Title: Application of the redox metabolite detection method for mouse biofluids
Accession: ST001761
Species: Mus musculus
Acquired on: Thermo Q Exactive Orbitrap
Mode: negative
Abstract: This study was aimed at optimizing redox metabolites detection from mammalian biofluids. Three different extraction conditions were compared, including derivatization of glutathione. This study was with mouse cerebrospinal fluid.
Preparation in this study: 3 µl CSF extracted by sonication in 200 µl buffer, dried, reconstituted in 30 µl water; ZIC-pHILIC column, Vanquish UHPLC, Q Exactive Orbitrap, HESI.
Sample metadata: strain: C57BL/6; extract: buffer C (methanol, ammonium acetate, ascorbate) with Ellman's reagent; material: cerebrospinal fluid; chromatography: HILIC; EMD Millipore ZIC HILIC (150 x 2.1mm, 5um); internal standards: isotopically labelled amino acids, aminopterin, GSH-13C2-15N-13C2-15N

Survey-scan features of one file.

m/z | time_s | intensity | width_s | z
138.968 | 266 | 1.8e6 | 6 | -
233.986 | 266 | 1.3e6 | 7 | -
261.990 | 266 | 1.2e6 | 9 | -
235.977 | 266 | 1.1e6 | 4 | -
247.978 | 266 | 7.1e5 | 6 | -
394.931 | 268 | 2.0e6 | 7 | -
229.975 | 268 | 1.4e6 | 6 | -
228.008 | 268 | 9.9e5 | 2 | -
167.005 | 268 | 8.6e5 | 15 | -
395.015 | 268 | 7.7e5 | 5 | -
325.184 | 268 | 7.3e5 | 3 | -
257.943 | 268 | 6.9e5 | 3 | -
290.991 | 268 | 6.6e5 | 4 | -
291.974 | 269 | 1.1e6 | 10 | -
382.965 | 271 | 1.9e6 | 10 | 1
259.018 | 274 | 1.5e6 | 14 | 1
178.992 | 275 | 1.9e6 | 32 | -
350.009 | 277 | 1.4e6 | 18 | 1
426.937 | 278 | 4.3e6 | 9 | 1
812.923 | 278 | 1.1e6 | 43 | -
135.971 | 278 | 9.3e5 | 68 | -
129.019 | 279 | 1.6e6 | 13 | -
257.963 | 279 | 8.1e5 | 12 | -
227.202 | 279 | 6.8e5 | 27 | -
269.039 | 284 | 2.8e6 | 25 | -
760.969 | 284 | 8.3e5 | 41 | -
228.013 | 285 | 2.8e7 | 32 | -
272.002 | 285 | 1.1e7 | 32 | 1
198.015 | 285 | 7.1e6 | 32 | -
94.981 | 285 | 3.2e6 | 24 | -
276.017 | 285 | 2.3e6 | 35 | -
170.020 | 287 | 9.1e5 | 32 | -
229.016 | 288 | 3.8e6 | 30 | 1
759.974 | 288 | 1.3e6 | 44 | -
230.008 | 288 | 1.2e6 | 29 | 1
199.018 | 288 | 9.2e5 | 29 | -
726.996 | 288 | 8.7e5 | 28 | 1
319.003 | 288 | 6.8e5 | 31 | -
122.991 | 290 | 3.2e6 | 6 | -
255.233 | 290 | 1.9e6 | 96 | -
281.249 | 290 | 1.3e6 | 87 | 1
153.992 | 290 | 7.7e5 | 7 | -
143.108 | 290 | 7.6e5 | 137 | -
758.971 | 291 | 4.3e6 | 40 | -
275.013 | 294 | 1.9e7 | 37 | -
362.993 | 294 | 1.8e7 | 39 | 1
245.015 | 294 | 2.2e6 | 35 | -
277.009 | 294 | 8.9e5 | 34 | -
126.986 | 296 | 7.3e5 | 32 | -
94.981 | 297 | 3.4e6 | 6 | -
122.991 | 297 | 2.8e6 | 22 | -
129.019 | 297 | 2.1e6 | 25 | -
174.099 | 299 | 6.5e5 | 19 | -
89.024 | 302 | 9.5e5 | 6 | -
139.990 | 303 | 1.1e6 | 6 | -
94.981 | 304 | 3.1e6 | 7 | -
91.022 | 304 | 8.7e5 | 58 | -
257.964 | 304 | 6.8e5 | 3 | -
89.025 | 309 | 7.4e6 | 7 | -
94.981 | 315 | 3.0e6 | 4 | -
89.024 | 318 | 1.4e7 | 6 | -
94.981 | 321 | 3.1e6 | 10 | -
129.019 | 321 | 2.6e6 | 22 | -
147.030 | 321 | 8.8e5 | 24 | -
89.024 | 322 | 1.4e7 | 15 | -
110.991 | 330 | 1.6e6 | 6 | -
394.987 | 330 | 7.5e5 | 6 | -
94.981 | 334 | 2.2e6 | 19 | -
89.024 | 336 | 1.2e7 | 12 | -
178.992 | 339 | 1.3e6 | 18 | -
184.961 | 339 | 7.7e5 | 6 | -
257.981 | 343 | 7.3e7 | 3 | 1
790.942 | 343 | 1.5e7 | 6 | 1
229.987 | 343 | 7.3e6 | 3 | 1
350.976 | 343 | 2.2e6 | 3 | 1
308.981 | 343 | 1.6e6 | 4 | -
303.975 | 343 | 1.0e6 | 3 | 1
394.944 | 344 | 8.8e5 | 6 | -
138.986 | 350 | 3.5e6 | 7 | -
394.993 | 350 | 1.2e6 | 4 | 1
416.947 | 350 | 7.1e5 | 108 | -
135.971 | 352 | 8.6e5 | 12 | -
147.030 | 356 | 1.4e6 | 9 | -
142.999 | 356 | 7.4e5 | 7 | -
138.986 | 358 | 2.3e6 | 6 | -
85.030 | 358 | 7.5e5 | 13 | -
112.988 | 362 | 1.3e6 | 9 | -
138.986 | 364 | 4.4e6 | 6 | -
426.937 | 364 | 3.1e6 | 4 | -
99.009 | 364 | 1.3e6 | 10 | 1
394.993 | 364 | 1.1e6 | 6 | -
394.987 | 364 | 7.0e5 | 4 | -
85.029 | 365 | 1.2e6 | 18 | -
138.020 | 365 | 9.9e5 | 37 | 1
111.009 | 367 | 2.1e6 | 15 | -
586.993 | 367 | 7.1e5 | 68 | -
190.036 | 368 | 1.9e6 | 40 | -
112.988 | 368 | 1.4e6 | 6 | -
233.030 | 370 | 2.4e6 | 27 | -
347.026 | 371 | 1.1e6 | 28 | 1
173.009 | 374 | 4.7e6 | 27 | -
391.033 | 374 | 2.6e6 | 31 | 1
142.999 | 374 | 1.9e6 | 19 | 1
99.009 | 374 | 1.6e6 | 10 | -
112.988 | 374 | 1.4e6 | 19 | -
135.971 | 374 | 1.0e6 | 10 | -
145.014 | 374 | 8.7e5 | 36 | -
102.020 | 374 | 7.8e5 | 24 | -
390.037 | 374 | 7.2e5 | 30 | -
409.043 | 375 | 7.1e5 | 29 | -
364.991 | 377 | 3.8e7 | 7 | 1
274.000 | 377 | 6.9e6 | 7 | 1
138.986 | 377 | 2.5e6 | 6 | -
230.010 | 377 | 2.0e6 | 7 | 1
321.001 | 377 | 1.2e6 | 7 | 1
123.999 | 377 | 1.2e6 | 9 | 1
165.997 | 377 | 8.3e5 | 9 | -
378.988 | 378 | 1.1e6 | 5 | 1
241.020 | 378 | 8.5e5 | 7 | 1
291.008 | 378 | 7.6e5 | 6 | 1
128.035 | 379 | 1.0e6 | 7 | 1
254.015 | 379 | 9.6e5 | 24 | 1
85.029 | 380 | 1.1e6 | 29 | -
129.019 | 382 | 1.1e7 | 54 | -
191.020 | 382 | 7.6e6 | 57 | 1
126.905 | 382 | 1.4e6 | 8 | -
87.009 | 382 | 7.0e5 | 58 | -
383.047 | 383 | 7.5e5 | 43 | -
124.991 | 386 | 1.1e7 | 10 | 1
94.981 | 386 | 2.5e6 | 10 | -
317.019 | 387 | 1.1e6 | 9 | 1
520.964 | 388 | 2.7e6 | 7 | 1
138.986 | 389 | 1.6e6 | 7 | -
790.942 | 391 | 2.5e6 | 10 | 1
394.965 | 392 | 6.5e7 | 7 | 1
257.981 | 392 | 1.3e7 | 11 | -
306.985 | 392 | 5.6e6 | 7 | 1
259.984 | 392 | 1.4e6 | 11 | -
426.937 | 392 | 1.4e6 | 7 | 1
259.977 | 392 | 1.1e6 | 11 | 1
89.024 | 392 | 9.9e5 | 7 | -
99.009 | 392 | 8.7e5 | 7 | 1
91.022 | 392 | 8.2e5 | 26 | -
138.986 | 394 | 1.7e6 | 6 | -
258.985 | 395 | 1.8e6 | 11 | -
229.987 | 395 | 1.2e6 | 11 | 1
89.024 | 397 | 8.9e5 | 57 | -
394.965 | 401 | 3.0e7 | 3 | 1
426.937 | 401 | 8.1e5 | 3 | 1
257.981 | 401 | 5.1e6 | 3 | 1
306.985 | 401 | 2.5e6 | 3 | 1
94.981 | 404 | 2.9e6 | 18 | -
135.971 | 406 | 1.2e6 | 65 | -
394.966 | 407 | 5.4e7 | 3 | 1
306.986 | 407 | 4.6e6 | 3 | 1
426.938 | 407 | 1.4e6 | 3 | 1
257.982 | 407 | 1.1e7 | 3 | 1
790.942 | 407 | 2.5e6 | 6 | 1
138.986 | 407 | 1.4e6 | 6 | -
229.987 | 407 | 9.7e5 | 3 | 1
333.019 | 410 | 1.2e6 | 15 | 1
242.028 | 412 | 7.7e5 | 15 | 1
257.981 | 421 | 3.6e6 | 5 | -
394.966 | 425 | 4.4e7 | 3 | 1
257.982 | 425 | 7.4e6 | 3 | 1
306.985 | 425 | 3.8e6 | 3 | 1
790.942 | 425 | 1.9e6 | 5 | 1
426.938 | 425 | 1.1e6 | 3 | 1
229.987 | 425 | 6.7e5 | 3 | 1
129.019 | 427 | 3.3e6 | 35 | -
94.981 | 427 | 2.9e6 | 27 | -
394.966 | 431 | 8.8e7 | 3 | 1
257.982 | 431 | 1.7e7 | 3 | 1
306.986 | 431 | 7.6e6 | 3 | 1
790.942 | 431 | 4.0e6 | 6 | 1
426.938 | 431 | 2.2e6 | 3 | 1
138.986 | 431 | 2.1e6 | 6 | -
229.987 | 431 | 1.6e6 | 3 | 1
169.992 | 431 | 1.5e6 | 6 | -
364.991 | 431 | 9.3e5 | 3 | -
260.993 | 431 | 6.8e5 | 3 | 1
105.019 | 434 | 2.5e6 | 8 | -
91.022 | 439 | 8.7e5 | 50 | 1
111.009 | 439 | 6.4e5 | 11 | -
105.019 | 443 | 3.7e6 | 14 | -
365.993 | 448 | 7.1e6 | 21 | 1
135.030 | 452 | 6.6e5 | 38 | -
394.966 | 454 | 1.3e7 | 6 | 1
306.986 | 454 | 1.1e6 | 6 | 1
135.030 | 457 | 1.1e6 | 5 | -
394.966 | 460 | 1.2e7 | 3 | 1
257.981 | 460 | 9.8e5 | 5 | 1
306.985 | 460 | 9.0e5 | 3 | 1
270.946 | 460 | 1.6e6 | 18 | 1
135.030 | 463 | 1.4e6 | 6 | -
394.965 | 466 | 1.6e7 | 3 | 1
257.982 | 466 | 2.1e6 | 3 | 1
306.985 | 466 | 1.2e6 | 3 | 1
91.022 | 469 | 8.9e5 | 12 | -
142.999 | 469 | 7.3e5 | 8 | -
394.965 | 472 | 5.8e7 | 4 | 1
257.981 | 472 | 8.4e6 | 3 | 1
306.985 | 472 | 5.6e6 | 4 | 1
153.997 | 472 | 5.3e6 | 6 | 1
790.942 | 472 | 3.3e6 | 5 | -
145.014 | 472 | 1.6e6 | 8 | -
426.938 | 472 | 1.2e6 | 4 | 1
169.992 | 472 | 9.7e5 | 6 | -
229.987 | 472 | 7.3e5 | 3 | -
91.022 | 478 | 7.5e5 | 9 | 1
394.965 | 480 | 1.3e7 | 6 | 1
99.009 | 480 | 1.3e6 | 8 | -
257.981 | 480 | 1.1e6 | 3 | 1
306.985 | 480 | 1.0e6 | 5 | 1
103.004 | 480 | 9.4e5 | 18 | 1
136.033 | 480 | 8.2e5 | 8 | -
226.996 | 481 | 1.2e7 | 21 | 1
163.025 | 481 | 3.3e6 | 18 | 1
129.019 | 481 | 3.1e6 | 35 | -
173.009 | 481 | 2.4e6 | 26 | 1
96.970 | 481 | 1.4e6 | 18 | -
142.999 | 481 | 1.2e6 | 21 | 1
208.986 | 481 | 1.1e6 | 26 | 1
111.009 | 481 | 1.0e6 | 36 | -
309.064 | 481 | 9.5e5 | 12 | -
307.048 | 481 | 7.3e5 | 9 | 1
327.057 | 481 | 6.8e5 | 15 | 1
89.024 | 481 | 6.8e5 | 36 | -
87.009 | 481 | 6.5e5 | 42 | 1
135.030 | 483 | 1.9e7 | 17 | -
165.041 | 483 | 7.4e6 | 17 | 1
278.057 | 488 | 7.7e5 | 12 | -
394.965 | 489 | 3.4e7 | 3 | 1
306.985 | 489 | 3.1e6 | 3 | 1
279.053 | 489 | 3.0e6 | 12 | -
257.981 | 489 | 2.4e6 | 3 | 1
335.043 | 489 | 9.6e5 | 14 | -
426.937 | 489 | 7.2e5 | 3 | 1
546.958 | 490 | 1.6e6 | 17 | 1
145.014 | 490 | 2.0e7 | 20 | 1
115.004 | 490 | 6.9e5 | 23 | -
790.942 | 493 | 1.8e6 | 9 | 1
129.019 | 495 | 2.2e6 | 6 | -
129.019 | 502 | 2.4e6 | 8 | -
174.041 | 505 | 7.3e5 | 26 | -
394.965 | 513 | 2.1e7 | 5 | 1
306.985 | 513 | 1.6e6 | 5 | 1
257.981 | 513 | 1.1e6 | 5 | -
381.981 | 513 | 9.1e5 | 26 | -
169.014 | 513 | 9.0e5 | 24 | 1
135.030 | 513 | 8.8e5 | 6 | -
91.022 | 517 | 8.7e5 | 44 | -
219.070 | 523 | 6.7e5 | 14 | 2
394.965 | 525 | 3.7e7 | 6 | 1
165.041 | 525 | 5.9e6 | 15 | 1
257.981 | 525 | 3.3e6 | 3 | 1
306.985 | 525 | 3.1e6 | 5 | 1
439.149 | 525 | 1.7e6 | 11 | 1
790.942 | 525 | 1.6e6 | 5 | -
383.986 | 525 | 9.8e5 | 16 | 1
426.937 | 525 | 6.6e5 | 6 | 1
129.019 | 526 | 3.7e6 | 26 | -
87.009 | 526 | 9.8e5 | 18 | -
89.024 | 526 | 8.9e5 | 27 | -
135.971 | 526 | 8.5e5 | 66 | -
91.022 | 526 | 8.1e5 | 6 | -
115.004 | 528 | 1.7e6 | 6 | -
94.981 | 531 | 3.1e6 | 99 | -
367.052 | 532 | 4.5e6 | 15 | 1
115.004 | 532 | 8.4e6 | 4 | -
91.022 | 532 | 9.1e5 | 40 | -
89.024 | 534 | 8.9e5 | 21 | -
394.965 | 537 | 3.9e7 | 4 | 1
175.016 | 537 | 4.3e6 | 13 | -
129.019 | 537 | 3.7e6 | 28 | -
306.985 | 537 | 2.6e6 | 4 | 1
375.038 | 537 | 1.9e6 | 9 | 1
209.030 | 537 | 1.5e6 | 45 | -
257.981 | 537 | 1.4e6 | 4 | 1
385.063 | 537 | 1.2e6 | 24 | 1
570.998 | 537 | 1.2e6 | 4 | 1
426.937 | 537 | 7.9e5 | 4 | 1
87.009 | 538 | 4.0e6 | 7 | -
393.049 | 538 | 9.3e5 | 9 | 1
175.086 | 538 | 7.7e5 | 10 | -
174.998 | 538 | 7.1e5 | 4 | -
175.031 | 543 | 4.8e6 | 7 | -
174.963 | 543 | 1.6e6 | 16 | -
71.014 | 543 | 1.2e6 | 12 | -
175.032 | 544 | 9.0e6 | 16 | -
87.009 | 544 | 6.2e6 | 6 | -
395.969 | 544 | 1.9e6 | 3 | -
175.012 | 544 | 1.8e6 | 7 | -
374.042 | 544 | 1.3e6 | 30 | -
253.002 | 544 | 1.2e6 | 12 | -
396.960 | 544 | 1.1e6 | 3 | -
393.014 | 544 | 7.8e5 | 8 | 1
359.043 | 545 | 1.8e7 | 25 | 1
175.017 | 546 | 9.6e6 | 12 | -
174.017 | 546 | 4.8e6 | 28 | -
111.009 | 546 | 9.5e5 | 79 | -
375.003 | 546 | 8.5e5 | 16 | -
571.054 | 546 | 7.1e5 | 33 | -
115.004 | 547 | 4.5e7 | 13 | -
71.014 | 547 | 1.4e6 | 12 | -
101.024 | 547 | 9.8e5 | 49 | -
124.007 | 547 | 7.0e5 | 18 | -
175.025 | 549 | 1.5e9 | 22 | 1
351.057 | 549 | 3.0e7 | 19 | 1
85.029 | 549 | 9.0e5 | 30 | -
361.048 | 549 | 7.7e5 | 16 | 1
112.988 | 549 | 7.3e5 | 24 | -
358.047 | 550 | 4.6e6 | 26 | -
394.966 | 550 | 3.6e7 | 3 | 1
373.039 | 550 | 5.9e6 | 27 | -
113.024 | 550 | 3.5e6 | 22 | -
257.981 | 550 | 3.4e6 | 3 | -
127.004 | 550 | 2.5e6 | 21 | -
306.986 | 550 | 2.3e6 | 3 | 1
116.007 | 550 | 2.3e6 | 21 | -
570.999 | 550 | 6.8e5 | 3 | -
117.008 | 550 | 6.6e5 | 9 | -
573.032 | 551 | 8.8e5 | 18 | 1
175.012 | 552 | 2.5e6 | 4 | -
175.038 | 552 | 1.9e6 | 12 | -
175.086 | 552 | 1.5e6 | 9 | -
99.009 | 552 | 1.1e6 | 25 | -
175.040 | 554 | 6.9e5 | 10 | -
406.009 | 556 | 1.6e6 | 17 | -
229.977 | 556 | 8.2e5 | 16 | 1
426.937 | 556 | 8.1e5 | 5 | 1
394.965 | 557 | 5.4e7 | 4 | 1
257.981 | 557 | 5.9e6 | 4 | 1
175.034 | 557 | 5.9e6 | 15 | -
306.985 | 557 | 5.1e6 | 4 | 1
145.062 | 557 | 3.3e6 | 15 | -
790.942 | 557 | 2.0e6 | 4 | 1
135.030 | 557 | 1.1e6 | 67 | -
570.998 | 557 | 1.0e6 | 5 | 1
152.989 | 557 | 9.5e5 | 6 | -
169.992 | 557 | 9.2e5 | 6 | -
138.986 | 557 | 7.8e5 | 4 | -
138.020 | 560 | 1.1e6 | 21 | -
257.981 | 563 | 1.1e6 | 7 | 1
277.943 | 565 | 1.7e6 | 18 | -
341.109 | 568 | 1.4e6 | 14 | 1
143.108 | 571 | 6.5e5 | 20 | 1
394.965 | 581 | 2.1e7 | 5 | 1
306.985 | 581 | 2.0e6 | 5 | 1
257.982 | 581 | 1.4e6 | 4 | 1
87.009 | 583 | 7.4e5 | 6 | -
394.966 | 587 | 4.6e7 | 3 | 1
306.986 | 587 | 3.7e6 | 3 | 1
257.982 | 587 | 2.9e6 | 3 | 1
790.943 | 587 | 1.1e6 | 6 | -
426.938 | 587 | 7.5e5 | 3 | 1
394.966 | 593 | 2.0e7 | 3 | 1
306.986 | 593 | 1.5e6 | 3 | -
257.982 | 593 | 7.9e5 | 3 | 1
87.009 | 595 | 1.8e6 | 8 | -
578.961 | 595 | 1.5e6 | 23 | 1
426.955 | 595 | 1.3e6 | 24 | 1
394.966 | 596 | 9.4e7 | 3 | 1
257.982 | 596 | 8.3e6 | 3 | 1
306.986 | 596 | 8.2e6 | 3 | 1
790.942 | 596 | 4.4e6 | 6 | 1
169.992 | 596 | 1.4e6 | 6 | -
426.938 | 596 | 1.3e6 | 3 | 1
138.986 | 596 | 1.0e6 | 6 | -
570.999 | 596 | 9.0e5 | 3 | 1
101.024 | 596 | 8.0e5 | 9 | -
229.987 | 596 | 7.5e5 | 3 | -
375.038 | 596 | 6.8e5 | 3 | 1
129.019 | 602 | 9.4e6 | 10 | -
87.009 | 602 | 3.6e6 | 8 | -
94.981 | 602 | 2.9e6 | 262 | -
91.022 | 604 | 9.6e5 | 25 | -
409.044 | 607 | 3.5e6 | 18 | 1
391.033 | 607 | 2.3e6 | 18 | 1
245.971 | 607 | 9.9e5 | 19 | 1
191.020 | 608 | 1.8e7 | 27 | -
147.030 | 608 | 1.5e7 | 26 | 1
129.019 | 608 | 1.1e7 | 17 | 1
209.030 | 608 | 4.4e6 | 26 | -
87.009 | 608 | 4.2e6 | 11 | -
401.058 | 608 | 1.9e6 | 20 | 1
165.041 | 608 | 1.6e6 | 29 | 1
383.047 | 608 | 1.5e6 | 21 | -
101.024 | 608 | 1.4e6 | 22 | -
427.054 | 608 | 1.2e6 | 15 | 1
408.047 | 608 | 9.5e5 | 17 | -
85.030 | 608 | 9.5e5 | 27 | -
419.068 | 608 | 9.1e5 | 18 | 1
368.009 | 608 | 8.2e5 | 17 | 1
111.009 | 610 | 2.2e6 | 18 | 1
99.009 | 613 | 1.4e6 | 20 | -
89.024 | 613 | 6.5e5 | 19 | -
394.966 | 615 | 1.1e8 | 4 | 1
175.025 | 615 | 3.3e7 | 9 | 1
306.986 | 615 | 9.0e6 | 4 | 1
